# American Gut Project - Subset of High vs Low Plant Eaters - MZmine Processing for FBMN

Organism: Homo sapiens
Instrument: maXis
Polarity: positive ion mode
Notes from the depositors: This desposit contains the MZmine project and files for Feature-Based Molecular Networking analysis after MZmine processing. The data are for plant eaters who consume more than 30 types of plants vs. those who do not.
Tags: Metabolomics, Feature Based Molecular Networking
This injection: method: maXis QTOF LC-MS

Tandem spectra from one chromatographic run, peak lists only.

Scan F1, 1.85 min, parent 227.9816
90.947 121
114.969 332
115.981 128
118.943 111
145.928 250
146.967 89
147.114 71
152.089 214
153.010 100
159.968 125
163.939 571
181.951 614
182.954 139
185.968 103
186.957 507
204.964 999
211.163 75
223.047 64

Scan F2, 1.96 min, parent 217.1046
102.968 67
115.074 126
118.942 143
133.924 67
136.956 73
140.983 109
151.937 90
166.986 79
172.192 31
188.968 90
211.995 132
217.105 999

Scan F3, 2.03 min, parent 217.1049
111.080 110
111.116 78
116.964 99
117.972 102
151.941 102
154.989 48
174.970 29
217.102 999

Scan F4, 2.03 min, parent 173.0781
126.970 127
130.964 158
131.927 259
132.004 139
148.995 54
149.941 162
150.012 181
150.978 77
151.935 104
167.952 89
173.077 999

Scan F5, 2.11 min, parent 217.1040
81.070 81
111.081 81
130.973 95
137.133 65
138.983 59
143.002 62
151.933 116
159.952 105
169.952 165
210.961 51
212.993 65
213.988 105
217.106 999

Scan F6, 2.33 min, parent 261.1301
172.962 81
188.927 52
234.002 79
236.951 66
250.889 69
254.961 54
259.111 81
261.132 999

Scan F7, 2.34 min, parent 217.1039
151.941 293
169.949 126
189.100 137
193.001 137
211.942 134
217.103 999

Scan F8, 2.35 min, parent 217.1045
82.025 117
129.969 110
147.968 78
152.953 71
170.005 85
171.923 117
175.929 96
192.976 53
193.052 117
194.942 85
198.181 64
204.938 60
217.106 999

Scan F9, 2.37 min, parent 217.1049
131.978 44
151.944 114
194.943 211
198.179 101
201.973 107
205.943 80
212.954 154
217.105 999

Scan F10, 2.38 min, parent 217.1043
133.923 51
144.103 46
151.936 108
166.947 54
174.176 67
192.956 88
193.979 118
204.948 90
207.976 85
217.104 999

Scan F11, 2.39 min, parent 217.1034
134.939 54
142.030 54
149.984 46
152.894 63
167.917 94
174.955 91
192.975 35
192.999 98
200.029 52
215.024 48
217.104 999

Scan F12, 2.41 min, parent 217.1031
133.924 31
151.934 103
169.945 108
172.105 46
181.967 90
182.952 98
188.970 126
192.953 113
198.900 51
212.953 103
217.106 999

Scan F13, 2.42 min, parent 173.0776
97.970 111
122.018 260
131.953 90
143.973 145
149.937 371
149.965 166
150.016 871
151.013 120
154.058 171
167.951 124
173.077 999

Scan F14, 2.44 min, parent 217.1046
117.054 121
133.932 128
135.923 68
136.956 56
143.994 137
163.078 103
174.954 184
192.955 109
198.178 68
207.070 156
217.104 999

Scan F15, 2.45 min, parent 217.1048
104.949 31
117.969 77
118.035 89
133.922 63
134.887 55
150.937 70
151.934 75
168.958 51
184.946 77
192.970 39
196.186 101
207.945 48
215.208 46
217.104 999

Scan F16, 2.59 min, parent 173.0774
99.003 90
109.106 119
113.110 116
117.072 64
122.019 273
130.062 48
131.929 170
149.943 45
150.015 196
150.942 71
151.191 51
165.985 109
167.957 58
169.939 55
173.076 999

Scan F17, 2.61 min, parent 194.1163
87.042 75
89.062 119
129.980 61
135.043 193
152.971 70
168.998 35
190.129 82
194.118 999

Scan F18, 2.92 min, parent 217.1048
95.084 93
151.930 45
189.010 29
217.105 999

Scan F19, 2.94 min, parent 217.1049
135.925 101
169.948 123
170.967 105
214.969 65
217.107 999

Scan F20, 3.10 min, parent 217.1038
81.073 103
98.975 62
151.939 251
198.181 81
217.104 999

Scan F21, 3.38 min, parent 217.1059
105.034 87
149.047 109
157.024 74
173.079 112
174.955 63
176.094 60
182.986 74
210.927 109
217.106 999

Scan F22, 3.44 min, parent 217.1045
80.948 106
151.941 54
156.889 54
198.186 66
217.104 999

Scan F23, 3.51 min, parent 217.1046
133.930 86
135.927 51
155.941 101
160.967 68
174.089 98
217.107 999

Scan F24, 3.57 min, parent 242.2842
192.914 101
194.943 152
242.285 999

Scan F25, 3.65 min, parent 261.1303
124.089 116
139.866 70
217.078 95
249.903 105
258.186 42
259.122 172
261.130 999

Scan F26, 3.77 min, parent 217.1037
87.044 101
149.008 93
210.923 142
217.105 999

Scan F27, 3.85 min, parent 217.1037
157.086 91
174.900 81
192.962 121
210.925 69
217.105 999

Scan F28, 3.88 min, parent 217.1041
84.957 67
155.140 85
161.094 116
162.002 88
178.947 146
190.998 100
192.930 110
194.965 70
217.102 999

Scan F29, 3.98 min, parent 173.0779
104.052 108
108.903 121
150.010 128
151.899 90
173.079 999

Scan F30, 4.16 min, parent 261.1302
84.960 117
174.186 107
222.925 103
259.111 121
261.129 999

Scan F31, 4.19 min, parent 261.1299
130.053 89
164.920 131
213.970 98
255.905 48
258.173 113
259.091 54
261.129 999

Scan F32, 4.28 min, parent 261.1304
260.125 97
260.240 134
261.129 999

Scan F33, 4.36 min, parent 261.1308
118.972 123
202.140 47
218.925 51
227.193 98
240.889 116
261.130 999

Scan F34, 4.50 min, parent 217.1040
133.930 80
174.898 100
210.928 300
217.105 999

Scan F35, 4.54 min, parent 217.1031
122.108 109
135.927 80
148.084 47
151.945 124
177.099 65
189.047 142
193.942 95
210.916 124
215.085 118
217.104 999

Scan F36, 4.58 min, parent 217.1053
133.925 92
151.940 131
188.114 73
217.104 999

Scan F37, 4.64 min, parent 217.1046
133.928 72
169.953 94
198.179 130
198.965 101
217.107 999

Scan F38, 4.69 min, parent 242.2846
182.895 171
233.895 114
242.282 999

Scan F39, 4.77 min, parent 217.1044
153.935 70
169.927 98
169.949 101
210.916 93
217.106 999

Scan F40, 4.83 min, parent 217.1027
134.013 145
141.155 74
156.944 80
174.993 43
210.921 194
217.102 999

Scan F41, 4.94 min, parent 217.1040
153.938 99
174.900 83
192.910 61
192.967 77
198.018 91
210.926 110
217.103 999

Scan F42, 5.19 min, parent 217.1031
175.935 72
200.933 137
210.916 75
215.092 123
217.104 999

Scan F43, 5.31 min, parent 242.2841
85.103 111
204.917 98
206.159 111
242.287 999

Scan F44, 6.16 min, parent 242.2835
81.073 114
181.076 100
201.206 62
202.866 62
226.210 42
242.281 999

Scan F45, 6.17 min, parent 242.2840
85.100 74
129.855 50
187.962 104
242.281 999

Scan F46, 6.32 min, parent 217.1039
151.904 102
176.083 90
183.080 123
217.103 999

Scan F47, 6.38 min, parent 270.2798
88.073 46
139.152 117
149.132 55
151.146 74
187.950 64
208.940 46
210.953 46
211.889 37
247.224 85
268.240 53
270.276 999

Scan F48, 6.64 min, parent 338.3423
83.085 98
93.068 94
97.099 287
102.132 76
111.111 117
112.119 68
139.113 107
143.141 64
157.133 70
184.171 135
215.096 64
247.236 80
258.155 92
301.238 68
304.308 117
309.884 68
321.319 162
338.344 999

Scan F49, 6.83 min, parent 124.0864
107.065 110
124.088 999

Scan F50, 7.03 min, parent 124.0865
123.098 275
124.088 999
124.160 42

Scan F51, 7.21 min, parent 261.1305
185.171 80
218.135 54
231.255 56
238.880 88
261.132 999

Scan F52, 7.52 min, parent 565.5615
77.042 21
281.296 282
282.279 796
283.283 184
283.965 18
299.305 261
300.303 49
309.326 242
310.310 664
311.312 159
312.314 19
327.336 432
328.336 83
387.333 23
562.500 20
563.416 22
563.893 18
565.566 999

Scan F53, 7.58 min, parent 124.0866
124.087 999
124.132 52

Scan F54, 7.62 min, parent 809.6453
81.029 8
184.075 23
214.159 7
222.175 8
227.204 6
238.216 8
283.260 9
284.264 21
306.192 6
311.303 18
320.192 7
408.309 6
462.320 6
525.387 19
796.985 8
806.697 14
807.659 9
809.647 999

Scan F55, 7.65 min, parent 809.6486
117.092 9
184.071 6
227.201 7
283.266 26
284.271 17
285.277 9
301.224 6
311.291 14
312.294 5
805.693 7
807.705 8
809.648 999

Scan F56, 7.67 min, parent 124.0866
83.060 232
124.086 999

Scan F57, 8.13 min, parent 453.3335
97.103 59
98.984 132
133.098 49
138.124 47
171.131 66
185.134 45
187.037 702
188.043 117
205.045 225
270.319 45
271.172 100
428.084 44
451.198 32
451.414 51
453.335 999

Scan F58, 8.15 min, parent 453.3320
89.058 62
114.105 70
121.102 66
133.966 48
157.122 77
184.133 70
187.035 922
188.039 64
203.081 74
205.046 168
267.182 91
335.143 58
339.307 58
366.326 58
436.425 46
451.251 77
451.434 43
453.332 999

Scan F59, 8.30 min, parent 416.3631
89.062 33
109.101 26
119.086 28
121.103 23
123.083 31
149.096 57
150.068 61
151.075 578
152.077 40
163.075 30
163.110 31
164.080 21
171.130 23
177.090 54
191.108 149
192.107 28
205.118 20
416.366 999

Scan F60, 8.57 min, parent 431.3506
83.089 114
98.984 642
116.995 160
137.059 373
146.072 96
151.076 135
165.089 424
166.062 96
167.071 999
177.114 98
189.126 96
198.993 104
205.107 114
249.154 101
265.178 114
429.291 269
429.372 489
431.355 704

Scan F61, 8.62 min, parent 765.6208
101.071 11
283.266 12
284.265 12
309.278 12
311.299 6
312.290 7
319.236 6
323.266 5
432.374 6
542.382 5
551.325 5
763.465 7
763.514 6
765.622 999

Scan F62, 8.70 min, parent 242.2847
153.132 42
242.283 999

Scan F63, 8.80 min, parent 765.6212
283.264 15
284.268 10
311.297 11
765.622 999

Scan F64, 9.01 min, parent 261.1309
113.039 137
130.076 30
261.133 999

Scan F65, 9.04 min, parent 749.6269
87.045 8
117.095 5
137.134 8
165.094 7
189.163 5
191.920 6
199.154 5
242.293 6
292.951 6
311.294 18
312.297 23
482.467 7
616.348 6
737.972 5
747.513 17
747.611 20
747.997 6
749.627 999

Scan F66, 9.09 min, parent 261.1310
119.085 116
203.144 81
259.114 78
261.132 999

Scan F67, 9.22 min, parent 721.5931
251.048 25
311.290 16
327.079 110
328.078 16
383.146 49
439.204 191
440.206 55
495.267 263
496.267 70
551.329 86
552.337 25
607.392 95
608.388 25
663.454 336
664.460 126
665.460 27
685.432 31
721.596 999

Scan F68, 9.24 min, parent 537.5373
81.067 21
253.264 23
281.297 238
282.280 999
283.284 192
299.307 411
300.310 96
310.319 27
537.534 336

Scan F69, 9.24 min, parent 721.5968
251.047 21
311.295 32
312.295 11
327.076 48
328.080 15
383.133 27
439.203 49
495.266 81
496.268 28
497.293 13
551.333 35
552.336 15
607.389 25
663.455 139
664.460 65
666.451 11
719.498 9
721.597 999

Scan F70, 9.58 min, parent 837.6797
311.291 36
312.297 14
833.724 12
834.729 7
835.574 8
837.678 999

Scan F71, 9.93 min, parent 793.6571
87.045 9
117.094 5
190.901 8
311.296 24
312.299 20
509.384 7
605.549 6
790.702 7
791.538 7
792.033 8
793.654 999

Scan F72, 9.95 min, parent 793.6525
311.291 24
312.302 26
509.376 10
790.710 6
791.503 5
791.554 9
791.706 8
793.652 999

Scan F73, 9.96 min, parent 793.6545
311.295 15
312.296 20
510.386 5
789.697 6
793.654 999

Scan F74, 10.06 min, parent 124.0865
83.061 138
124.086 999
